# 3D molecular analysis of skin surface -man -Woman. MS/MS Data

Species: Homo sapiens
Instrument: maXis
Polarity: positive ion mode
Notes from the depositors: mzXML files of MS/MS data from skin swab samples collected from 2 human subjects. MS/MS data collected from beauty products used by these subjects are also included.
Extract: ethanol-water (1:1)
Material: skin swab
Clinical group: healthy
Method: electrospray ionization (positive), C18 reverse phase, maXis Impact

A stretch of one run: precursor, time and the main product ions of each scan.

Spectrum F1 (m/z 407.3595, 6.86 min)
abundant [> 50 %]: m/z 111.118, 133.085, 177.111, 239.146, 257.267, 264.172, 290.220, 302.284, 347.147, 365.170, 390.193, 391.231
less abundant [15–50 %]: m/z 167.101, 169.192, 192.815, 215.123, 223.151, 229.136, 237.145, 242.059, 257.244, 289.208, 321.239, 364.197, 365.272, 374.315, 376.698, 377.011, 379.229, 387.144, 394.335, 405.190, 405.254
low abundance [≤ 15 %]: m/z 202.883

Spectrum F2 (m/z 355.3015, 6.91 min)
abundant [> 50 %]: m/z 142.079, 156.106, 217.110, 232.905, 252.207, 256.852, 267.160, 277.100, 287.245, 307.189, 310.305, 313.288, 313.295, 314.300, 331.257, 331.300, 332.325, 345.045, 349.027, 353.173, 353.256, 353.291, 353.353
less abundant [15–50 %]: m/z 151.854, 158.896, 188.928, 301.098, 352.908

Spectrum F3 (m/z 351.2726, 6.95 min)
abundant [> 50 %]: m/z 123.040, 138.958, 151.099, 152.101, 165.088, 213.030, 253.112, 321.235, 321.674, 324.274, 331.294, 343.985, 349.236
less abundant [15–50 %]: m/z 124.110, 143.998, 264.156, 281.069, 294.218, 309.331, 313.246, 346.758, 349.196
low abundance [≤ 15 %]: m/z 145.123, 347.845

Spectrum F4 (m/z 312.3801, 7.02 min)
abundant [> 50 %]: m/z 103.051, 127.917, 129.052, 135.003, 135.045, 139.113, 139.148, 161.098, 161.131, 177.094, 189.168, 204.200, 213.158, 215.795, 215.833, 217.755, 225.882, 231.128, 240.177, 241.180, 259.240, 259.320, 261.118, 268.270, 283.151, 286.291, 287.802, 293.215, 296.249, 297.253, 297.751, 305.858

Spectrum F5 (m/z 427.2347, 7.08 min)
abundant [> 50 %]: m/z 99.045, 135.856, 242.260, 272.967, 311.296, 324.324, 420.294
less abundant [15–50 %]: m/z 116.906, 143.163, 163.150, 165.091, 175.148, 198.090, 201.177, 217.195, 278.005, 285.248, 291.154, 295.684, 304.228, 311.316, 325.332, 347.251, 347.314, 361.910, 364.356, 399.354, 410.205, 413.189, 424.769, 425.323, 425.374

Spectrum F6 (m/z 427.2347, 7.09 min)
abundant [> 50 %]: m/z 123.084, 133.091, 137.146, 142.093, 191.094, 195.065, 231.207, 301.927, 302.176, 311.293, 321.235, 341.196, 359.027, 367.188, 370.226, 373.199, 385.197, 387.681, 392.176, 398.376, 411.333, 425.171
less abundant [15–50 %]: m/z 129.957, 307.831, 324.353, 327.284, 333.953, 381.235, 407.295, 409.354, 424.301, 425.401

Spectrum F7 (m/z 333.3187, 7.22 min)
abundant [> 50 %]: m/z 151.097
less abundant [15–50 %]: m/z 109.103, 133.949, 147.116, 151.148, 151.177, 170.104, 183.213, 222.218, 231.213, 271.021, 279.167, 285.178, 293.239, 296.082, 297.262, 314.243, 315.179, 316.194, 331.261
low abundance [≤ 15 %]: m/z 150.935

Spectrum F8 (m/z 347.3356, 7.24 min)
abundant [> 50 %]: m/z 133.086
less abundant [15–50 %]: m/z 98.112, 113.964, 148.146, 219.135, 233.193, 267.159, 273.266, 279.872, 301.865, 333.306, 345.145, 345.211
low abundance [≤ 15 %]: m/z 295.242

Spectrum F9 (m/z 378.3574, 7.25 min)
abundant [> 50 %]: m/z 117.076, 133.090, 151.094, 155.080, 211.163, 212.139, 233.135, 236.104, 251.067, 259.053, 259.929, 289.143, 350.254, 371.908
less abundant [15–50 %]: m/z 150.146, 195.120, 223.936, 278.210, 361.312, 374.280, 375.320

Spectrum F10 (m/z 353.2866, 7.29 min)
abundant [> 50 %]: m/z 338.342
less abundant [15–50 %]: m/z 219.208, 221.228, 245.068, 313.300, 314.296, 321.308, 339.338, 345.207, 351.272
low abundance [≤ 15 %]: m/z 99.064, 102.040, 104.023, 111.083, 121.855, 124.963, 144.956, 177.202, 221.883, 226.220, 244.243, 245.894, 271.916, 273.207, 280.078, 282.274, 302.027, 303.305, 315.175, 320.978, 331.299, 331.334, 335.150, 340.024, 349.948, 351.182

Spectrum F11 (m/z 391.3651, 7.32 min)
abundant [> 50 %]: m/z 92.866, 112.079, 151.077, 181.145, 182.164, 195.124, 196.134, 199.091, 199.200, 265.191, 301.143, 302.955, 333.153, 334.298, 352.238, 367.123, 389.243
less abundant [15–50 %]: m/z 123.867, 216.860, 293.996, 366.231, 389.026, 389.175, 389.297
low abundance [≤ 15 %]: m/z 295.292

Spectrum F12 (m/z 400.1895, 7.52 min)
abundant [> 50 %]: m/z 145.098, 296.132, 311.312, 323.680, 383.328
less abundant [15–50 %]: m/z 150.054, 215.182, 240.109, 255.199, 261.147, 268.165, 283.258, 283.346, 294.153, 296.297, 310.136, 311.287, 314.829, 323.168, 352.052, 363.297, 380.380, 382.265, 384.198, 385.197, 385.330, 385.959, 395.399
low abundance [≤ 15 %]: m/z 353.109

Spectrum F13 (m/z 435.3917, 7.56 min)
abundant [> 50 %]: m/z 133.086, 239.150
less abundant [15–50 %]: m/z 109.099, 131.060, 137.128, 143.084, 155.098, 173.123, 175.132, 177.114, 187.141, 189.919, 197.231, 204.180, 238.917, 243.957, 247.176, 277.225, 285.282, 329.312, 341.307, 342.307, 343.302, 347.326, 367.276, 369.300, 391.352, 398.123, 415.351, 432.354, 433.120, 433.289
low abundance [≤ 15 %]: m/z 196.065, 370.291

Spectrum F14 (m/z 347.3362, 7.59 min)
abundant [> 50 %]: m/z 111.117, 112.048, 123.120, 133.090, 151.097, 215.147, 217.761, 261.189, 265.179, 265.254, 271.267, 303.261, 313.260, 328.297, 329.293, 345.167
less abundant [15–50 %]: m/z 107.064, 119.085, 159.139, 176.988, 218.743, 231.086, 232.793, 315.268, 327.295, 345.215
low abundance [≤ 15 %]: m/z 141.866

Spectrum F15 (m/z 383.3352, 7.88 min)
abundant [> 50 %]: m/z 338.342, 381.279
less abundant [15–50 %]: m/z 181.086, 213.178, 249.113, 330.790, 339.342, 363.324, 381.111
low abundance [≤ 15 %]: m/z 86.011, 93.075, 111.079, 157.007, 160.031, 163.988, 164.179, 189.171, 198.129, 233.847, 234.807, 251.102, 271.326, 276.266, 293.901, 297.219, 313.209, 313.331, 329.314, 342.403, 345.215, 345.711, 367.352, 381.189, 381.709, 381.737

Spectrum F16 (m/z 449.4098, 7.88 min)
abundant [> 50 %]: m/z 133.086, 239.150, 240.153, 299.297
less abundant [15–50 %]: m/z 117.085, 141.166, 151.102, 172.059, 177.109, 178.114, 187.097, 193.128, 195.121, 197.147, 211.242, 227.065, 235.173, 241.159, 255.266, 260.967, 280.716, 282.078, 310.280, 314.999, 340.722, 343.315, 362.335, 375.279, 384.186, 391.330, 410.100, 411.225, 431.324, 447.112, 447.222, 447.344

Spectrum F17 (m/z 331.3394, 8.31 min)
abundant [> 50 %]: m/z 114.141, 117.095, 125.888, 127.150, 141.164, 153.166, 155.184, 197.234, 329.124
less abundant [15–50 %]: m/z 101.097, 112.119, 113.131, 128.135, 135.103, 141.916, 153.033, 173.131, 208.032, 255.126, 255.264, 313.309, 329.195, 329.242
low abundance [≤ 15 %]: m/z 202.772, 251.088

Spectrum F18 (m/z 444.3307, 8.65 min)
abundant [> 50 %]: m/z 227.197, 241.196, 245.165, 374.258, 401.286, 401.340, 408.767, 419.258, 425.380, 436.331, 441.273, 442.380
less abundant [15–50 %]: m/z 109.101, 186.120, 269.229, 297.315, 311.927, 332.373, 387.752, 420.249, 425.311, 430.271, 431.965, 433.799, 435.974, 441.309

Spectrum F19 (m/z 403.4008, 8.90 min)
abundant [> 50 %]: m/z 151.095
less abundant [15–50 %]: m/z 96.882, 133.082, 134.999, 138.902, 152.096, 183.205, 253.286, 270.976, 283.275, 284.278, 285.272, 293.989, 315.794, 380.163, 386.354, 399.028, 400.353, 400.389, 401.166, 401.230, 401.333
low abundance [≤ 15 %]: m/z 348.744

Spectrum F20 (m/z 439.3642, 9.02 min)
abundant [> 50 %]: m/z 437.238
less abundant [15–50 %]: m/z 109.110, 124.113, 214.767, 219.176, 243.957, 273.056, 274.832, 285.837, 287.066, 303.947, 327.969, 362.751, 373.257, 393.206, 393.325, 424.408, 434.761

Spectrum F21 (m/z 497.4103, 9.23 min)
abundant [> 50 %]: m/z 494.526, 495.027, 495.525
less abundant [15–50 %]: m/z 363.076, 393.478, 441.426, 452.726, 458.504, 495.168
low abundance [≤ 15 %]: m/z 143.120, 159.019, 227.061, 246.784, 287.096, 295.044, 307.081, 317.120, 332.330, 333.118, 349.313, 355.373, 359.161, 365.306, 371.383, 387.280, 427.260, 427.482, 431.467, 455.517, 456.277, 469.031, 488.471, 494.951, 495.454, 495.582, 497.413

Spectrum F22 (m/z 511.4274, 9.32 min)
abundant [> 50 %]: m/z 509.560
less abundant [15–50 %]: m/z 130.035, 221.224, 300.887, 305.086, 370.429, 411.451, 484.523, 508.769, 511.428
low abundance [≤ 15 %]: m/z 154.113, 204.096, 235.244, 243.074, 271.304, 281.275, 293.980, 315.050, 315.128, 315.156, 345.420, 359.158, 369.431, 371.764, 391.428, 412.457, 428.204, 443.486, 479.544, 483.487, 485.012, 498.065, 508.457, 508.499, 509.020, 509.766

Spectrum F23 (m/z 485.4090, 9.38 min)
abundant [> 50 %]: m/z 199.137, 216.926, 239.130, 270.986, 347.000, 411.345, 453.350, 454.353, 463.248, 483.268
less abundant [15–50 %]: m/z 221.833, 304.979, 353.077, 370.986, 383.252, 411.929, 412.349, 413.287, 414.052, 415.276, 423.316, 459.384, 461.216, 467.387, 467.671, 481.064, 482.558, 482.693, 483.235

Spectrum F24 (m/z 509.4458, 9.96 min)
abundant [> 50 %]: m/z 507.323
less abundant [15–50 %]: m/z 111.924, 135.008, 142.937, 195.135, 206.165, 226.949, 270.989, 271.320, 315.003, 332.011, 337.268, 396.921, 414.092, 425.184, 429.170, 447.531, 499.290, 500.905, 506.372, 506.878, 507.210, 507.407, 507.879
low abundance [≤ 15 %]: m/z 320.904, 332.040, 387.999, 503.956, 507.142, 507.774

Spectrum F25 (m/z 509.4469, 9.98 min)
abundant [> 50 %]: m/z 507.324
less abundant [15–50 %]: m/z 185.007, 226.949, 228.131, 265.964, 284.329, 288.001, 308.933, 313.983, 332.918, 361.026, 373.223, 407.212, 411.101, 411.286, 425.139, 444.111, 469.242, 476.287, 506.331, 506.804, 507.017, 507.685, 507.806, 507.873
low abundance [≤ 15 %]: m/z 299.929, 347.653, 349.693, 507.232

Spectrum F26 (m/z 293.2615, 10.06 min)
abundant [> 50 %]: m/z 160.134
less abundant [15–50 %]: m/z 219.014
low abundance [≤ 15 %]: m/z 98.096, 112.086, 119.856, 135.059, 136.843, 142.124, 160.203, 161.060, 161.144, 162.001, 162.077, 164.205, 168.848, 177.047, 182.041, 187.056, 194.058, 216.146, 219.088, 222.984, 227.050, 250.078, 252.147, 254.990, 257.152, 268.094, 270.900, 284.261, 291.076

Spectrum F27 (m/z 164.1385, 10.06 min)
abundant [> 50 %]: m/z 102.091, 103.096, 111.028, 116.140, 118.970, 120.103, 125.993, 146.095, 162.123
less abundant [15–50 %]: m/z 87.014

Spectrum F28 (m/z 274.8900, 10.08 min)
abundant [> 50 %]: m/z 122.924, 273.175
less abundant [15–50 %]: m/z 273.221
low abundance [≤ 15 %]: m/z 249.914, 262.235

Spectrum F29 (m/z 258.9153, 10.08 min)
abundant [> 50 %]: m/z 148.959, 190.913, 191.169, 203.056, 218.031, 257.065, 257.096, 257.180

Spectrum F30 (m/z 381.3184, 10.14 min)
abundant [> 50 %]: m/z 162.008, 215.056, 216.916, 217.010, 226.945, 242.932, 294.907, 315.016, 341.795, 371.121, 378.337, 379.212
low abundance [≤ 15 %]: m/z 127.892

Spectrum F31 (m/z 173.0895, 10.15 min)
abundant [> 50 %]: m/z 128.112, 131.082, 133.076, 148.980, 153.190, 154.976, 158.978
